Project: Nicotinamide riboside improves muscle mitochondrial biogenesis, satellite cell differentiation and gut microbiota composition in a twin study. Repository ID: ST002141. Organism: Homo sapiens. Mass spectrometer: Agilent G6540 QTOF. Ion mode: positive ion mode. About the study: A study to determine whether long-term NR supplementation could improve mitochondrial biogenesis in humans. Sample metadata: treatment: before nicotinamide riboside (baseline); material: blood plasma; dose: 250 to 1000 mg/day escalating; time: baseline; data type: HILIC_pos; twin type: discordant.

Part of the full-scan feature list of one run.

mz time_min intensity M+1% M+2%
255.945 5.08 3.9e2 - -
754.619 5.09 7.2e2 - -
224.095 5.09 6.8e2 - -
234.148 5.09 6.3e2 - -
195.185 5.09 5.2e2 - -
272.254 5.09 5.0e2 - -
214.253 5.09 3.6e2 - -
227.169 5.10 7.8e2 - -
316.321 5.10 6.4e2 - -
546.310 5.10 5.8e2 - -
310.228 5.10 5.6e2 - -
402.358 5.10 5.0e2 - -
337.144 5.10 4.4e2 - -
300.200 5.12 5.9e2 - -
302.303 5.12 5.6e2 - -
166.122 5.12 5.6e2 - -
126.055 5.12 5.1e2 - -
513.419 5.12 5.0e2 - -
590.342 5.12 4.9e2 - -
322.288 5.12 4.8e2 - -
228.231 5.12 4.7e2 - -
445.245 5.12 4.7e2 - -
325.206 5.12 3.9e2 - -
541.452 5.12 3.8e2 - -
359.123 5.13 5.6e2 - -
169.096 5.13 5.1e2 - -
251.158 5.13 4.4e2 - -
209.200 5.13 3.7e2 - -
436.340 5.14 7.8e2 - -
183.945 5.14 6.3e2 - -
80.948 5.14 4.3e2 - -
794.650 5.14 3.7e2 - -
272.258 5.15 6.0e2 - -
709.512 5.15 5.3e2 - -
428.337 5.15 4.3e2 - -
74.096 5.16 7.3e2 - -
408.179 5.16 7.0e2 - -
502.283 5.16 5.7e2 - -
139.051 5.16 4.7e2 - -
709.518 5.16 4.6e2 - -
336.313 5.17 6.4e2 - -
135.066 5.17 4.7e2 - -
157.169 5.17 4.2e2 - -
180.101 5.17 4.2e2 - -
220.934 5.17 4.1e2 - -
115.086 5.17 4.0e2 - -
644.494 5.18 4.8e2 - -
538.537 5.18 4.0e2 - -
203.062 5.19 5.4e2 - -
146.117 5.19 3.9e2 - -
532.297 5.20 7.4e2 - -
562.304 5.20 6.8e2 - -
266.220 5.20 5.2e2 - -
609.340 5.20 4.0e2 - -
152.071 5.21 6.2e2 - -
210.164 5.21 3.9e2 - -
158.153 5.21 3.8e2 - -
489.275 5.21 3.7e2 - -
150.113 5.22 6.8e2 - -
576.324 5.22 6.0e2 - -
377.321 5.22 5.3e2 - -
750.559 5.22 5.0e2 - -
288.228 5.22 4.8e2 - -
378.324 5.22 4.2e2 - -
785.530 5.22 3.8e2 - -
358.365 5.23 6.3e2 - -
128.082 5.23 5.9e2 - -
316.322 5.23 5.0e2 - -
585.445 5.23 4.3e2 - -
196.129 5.23 3.8e2 - -
162.125 5.24 5.4e2 - -
279.161 5.24 4.7e2 - -
153.100 5.24 3.6e2 - -
166.087 5.25 5.1e2 - -
213.142 5.25 5.0e2 - -
613.473 5.25 4.6e2 - -
199.131 5.26 8.0e2 - -
497.422 5.26 5.2e2 - -
586.461 5.26 4.6e2 - -
142.096 5.26 4.5e2 - -
484.452 5.26 4.1e2 - -
513.414 5.26 3.9e2 - -
562.309 5.27 7.8e2 - -
474.257 5.27 6.5e2 - -
158.155 5.27 5.0e2 - -
156.113 5.27 4.6e2 - -
337.140 5.27 4.6e2 - -
356.191 5.27 4.2e2 - -
409.372 5.27 3.7e2 - -
439.378 5.28 6.2e2 - -
256.175 5.28 5.9e2 - -
425.364 5.28 5.8e2 - -
214.919 5.28 5.6e2 - -
302.307 5.28 5.0e2 - -
89.069 5.28 4.4e2 - -
599.458 5.28 4.3e2 - -
518.281 5.29 7.7e2 - -
226.158 5.29 6.1e2 - -
312.326 5.29 5.6e2 - -
316.320 5.29 4.7e2 - -
